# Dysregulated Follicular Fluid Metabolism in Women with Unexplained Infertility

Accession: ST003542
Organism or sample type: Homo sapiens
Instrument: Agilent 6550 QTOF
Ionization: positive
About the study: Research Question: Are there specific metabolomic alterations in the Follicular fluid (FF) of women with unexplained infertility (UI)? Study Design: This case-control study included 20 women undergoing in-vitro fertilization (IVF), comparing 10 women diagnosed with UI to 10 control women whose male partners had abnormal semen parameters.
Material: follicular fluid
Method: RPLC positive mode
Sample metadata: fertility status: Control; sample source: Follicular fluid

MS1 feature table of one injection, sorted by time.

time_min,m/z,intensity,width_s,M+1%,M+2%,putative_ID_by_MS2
11.70,746.6009,5.8e4,31,42,17,
11.70,820.6153,5.8e4,35,45,-,
11.70,720.5837,1.8e4,35,40,11,
11.73,759.6324,2.8e5,41,-,-,SM 38:1;O2; C43H87N2O6P [M+H]+
11.73,838.6264,1.6e5,26,44,14,
11.73,533.5233,1.3e5,20,33,5,
11.73,848.6471,1.1e5,27,51,-,PC O-42:6; C50H90NO7P [M+H]+
11.73,822.6314,1.0e5,26,49,-,
11.73,772.6153,6.6e4,26,-,-,PC O-36:2; C44H86NO7P [M+H]+
11.73,846.6305,2.1e4,26,58,-,
11.73,532.5404,1.6e4,26,-,-,
11.73,872.6456,1.6e4,24,52,-,
11.79,811.6639,1.2e6,39,60,-,SM 42:3;O2; C47H91N2O6P [M+H]+
11.79,785.6494,6.2e5,43,-,-,SM 40:2;O2; C45H89N2O6P [M+H]+
11.79,824.6470,1.3e5,26,45,25,PC O-40:4; C48H90NO7P [M+H]+
11.79,850.6623,1.2e5,26,47,-,PC O-42:5; C50H92NO7P [M+H]+
11.79,184.0720,7.0e4,22,5,-,C5H15NO4P+
11.79,874.6618,4.7e4,29,54,-,
11.83,876.6791,1.9e5,42,53,-,PC O-44:6; C52H94NO7P [M+H]+
11.83,367.3333,1.2e5,40,27,-,
11.83,773.6460,7.9e4,46,54,15,SM 39:1;O2; C44H89N2O6P [M+H]+
11.83,898.7790,7.0e4,19,53,-,
11.83,924.7946,6.5e4,15,59,-,
11.83,561.5532,3.7e4,17,39,8,
11.83,896.7627,2.7e4,15,56,-,
11.83,900.6770,2.1e4,55,56,-,
11.87,900.7961,2.7e5,19,58,-,
11.87,799.6642,2.3e5,45,52,-,SM 41:2;O2; C46H91N2O6P [M+H]+
11.87,926.8103,1.0e5,16,57,-,
11.87,872.7640,9.7e4,19,59,-,
11.87,855.7352,5.3e4,19,56,-,
11.87,575.4985,3.6e4,19,36,-,
11.87,848.7629,2.3e4,22,58,-,
11.87,599.4981,2.2e4,19,39,-,
11.87,647.5704,2.1e4,31,49,-,
11.93,787.6638,8.9e5,59,49,14,
11.93,902.8115,3.1e5,22,54,-,
11.93,874.7798,1.5e5,18,52,-,
11.93,601.5140,4.7e4,18,37,-,
11.93,577.5141,3.9e4,22,37,12,
11.93,857.7505,3.6e4,18,53,27,
11.93,881.7476,3.2e4,25,52,-,
11.93,282.2774,1.7e4,296,-,-,
11.93,883.7648,1.6e4,22,55,-,
11.98,876.7944,1.1e5,25,49,-,
11.98,928.8252,7.9e4,29,59,-,
11.98,603.5289,2.3e4,22,37,21,
12.05,649.5861,2.6e4,34,45,26,
12.05,580.6343,2.5e4,25,37,8,
12.05,690.6126,2.5e4,57,54,-,
12.09,666.6139,1.1e5,48,42,13,
12.09,105.0689,1.8e4,51,-,-,
12.14,369.3495,2.7e6,47,27,3,C27H45+
12.14,813.6798,2.1e6,55,49,-,SM 42:2;O2; C47H93N2O6P [M+H]+
12.14,608.6655,3.0e4,20,41,9,
12.14,790.6740,2.5e4,52,17,-,
12.14,147.1159,2.1e4,47,15,-,
12.14,243.2087,1.8e4,47,25,-,
12.20,801.6798,3.1e5,61,46,12,
12.20,671.5698,1.8e5,35,45,21,
12.20,695.5690,4.3e4,44,49,25,
12.20,827.6916,4.1e4,60,62,-,
12.20,664.7278,2.9e4,16,46,-,
12.20,161.1310,2.5e4,47,13,-,C12H17+
12.20,839.6892,2.1e4,85,46,-,
12.20,650.7122,1.7e4,16,43,-,
12.24,815.6953,9.0e5,89,44,10,SM 42:1;O2; C47H95N2O6P [M+H]+
12.24,878.6947,2.1e5,51,50,29,PC O-44:5; C52H96NO7P [M+H]+
12.24,852.6778,8.6e4,52,49,-,PC O-42:4; C50H94NO7P [M+H]+
12.24,376.2565,3.7e4,45,25,-,
12.24,421.3143,3.3e4,87,27,-,
12.24,692.7589,2.9e4,20,50,-,
12.24,902.6931,2.7e4,51,59,-,
12.24,829.7057,2.4e4,101,55,-,
12.24,331.2235,1.6e4,47,22,-,
12.31,315.2299,2.4e5,29,20,-,
12.31,904.7091,4.5e4,41,53,-,
12.31,854.6924,4.4e4,48,46,-,
12.31,510.5565,1.6e4,20,38,-,
12.36,538.5866,1.6e4,23,38,-,
12.40,906.7236,2.2e4,50,53,-,
12.48,856.7086,1.8e4,60,50,-,
12.52,718.6456,2.0e5,60,51,20,
12.52,680.6290,4.4e4,50,50,19,
12.52,482.9506,2.9e4,25,62,-,
12.57,694.6467,6.5e5,63,50,18,
12.57,338.3399,2.9e5,277,23,3,
12.57,835.6609,7.7e4,60,50,-,C47H93N2NaO6P+
12.57,663.4489,2.0e4,272,51,-,
12.63,692.6282,2.5e4,80,51,-,
12.63,310.3081,1.8e4,279,-,-,
12.68,149.0224,2.2e4,285,-,-,C8H5O3+
12.68,823.6584,1.7e4,71,-,-,
12.80,837.6759,7.1e4,71,43,-,C47H95N2NaO6P+
13.32,158.1527,3.6e4,280,-,-,
13.45,537.5321,1.4e5,261,36,7,C34H69N2O2+
13.45,391.2815,2.2e4,272,-,-,C24H39O4+
13.45,544.4529,1.9e4,262,-,-,
13.63,656.5778,1.7e4,254,-,-,
13.74,684.6093,2.1e4,251,-,-,
13.74,593.5934,1.9e4,261,-,-,C38H77N2O2+
13.81,712.6401,1.7e4,249,-,-,
14.39,925.7982,1.8e4,233,-,-,
14.47,566.5658,4.2e4,264,-,-,
14.47,850.7794,3.2e4,226,-,-,
14.52,852.7942,2.4e4,226,53,-,
14.66,796.7325,1.7e4,230,52,-,
14.89,822.7483,2.4e4,233,55,-,
14.89,848.7640,2.4e4,226,-,-,
14.89,838.7788,2.2e4,226,50,-,
14.89,864.7946,2.1e4,223,-,-,
14.89,810.7478,1.8e4,233,51,-,
15.03,565.5631,1.1e5,264,-,-,
15.08,611.6231,2.6e4,235,23,-,
15.08,836.7639,2.5e4,226,-,-,
15.87,709.5098,2.8e4,249,-,-,
16.00,610.6203,6.8e4,239,-,-,C38H80N3O2+
16.14,862.7794,1.8e4,223,-,-,
16.28,582.5892,6.5e4,239,39,-,
16.28,708.5069,6.1e4,249,-,-,
16.28,824.7635,2.6e4,226,-,-,
16.28,851.7830,1.7e4,226,-,-,
16.48,520.3477,2.3e4,233,35,-,
16.56,460.2659,2.8e4,267,30,-,C26H38NO6+
16.62,436.3389,5.2e4,257,-,-,C26H46NO4+
16.62,464.3700,3.6e4,257,-,-,
16.62,127.0989,2.9e4,200,-,-,
16.62,324.2144,2.0e4,262,23,10,
16.71,383.3969,1.1e5,31,24,3,
16.71,274.2721,3.4e4,30,16,-,C16H36NO2+
16.71,407.2666,1.6e4,257,27,-,
16.77,758.5652,1.2e5,18,39,-,PC 34:2; C42H80NO8P [M+H]+
16.77,786.5955,6.1e4,18,43,-,
16.77,782.5644,5.7e4,18,42,-,
16.77,784.5785,3.9e4,18,40,-,
16.77,760.5775,3.8e4,18,37,-,
16.77,810.5952,3.8e4,18,50,-,
16.77,304.2979,3.5e4,220,21,-,
16.77,703.5696,2.7e4,23,43,13,
16.77,806.5635,2.2e4,18,46,-,
16.77,368.4222,1.8e4,34,28,-,
16.77,609.2763,1.6e4,26,35,-,
16.92,524.3675,1.1e5,22,25,5,LPC 18:0; C26H54NO7P [M+H]+
16.92,522.3509,4.3e4,22,27,-,
16.92,343.2930,3.2e4,22,22,-,C19H39N2O3+
16.92,544.3356,3.0e4,26,31,-,
16.92,284.3291,2.5e4,27,19,-,
16.92,240.2304,2.1e4,22,16,-,
16.92,150.1113,1.9e4,22,-,-,
16.92,371.3239,1.7e4,22,24,-,
16.99,496.3372,3.7e5,22,23,4,LPC 16:0; C24H50NO7P [M+H]+
16.99,102.1270,1.1e5,98,7,-,
16.99,520.3364,9.1e4,22,28,-,LPC 18:2; C26H50NO7P [M+H]+
16.99,143.0007,3.6e4,47,-,-,
16.99,129.9930,1.6e4,43,-,-,
17.07,108.0803,2.6e4,48,8,-,
17.07,102.0908,1.9e4,25,6,-,
17.22,104.1065,2.4e4,25,6,-,
17.45,113.1065,2.1e4,11,8,-,
17.52,179.0647,2.1e4,41,-,-,
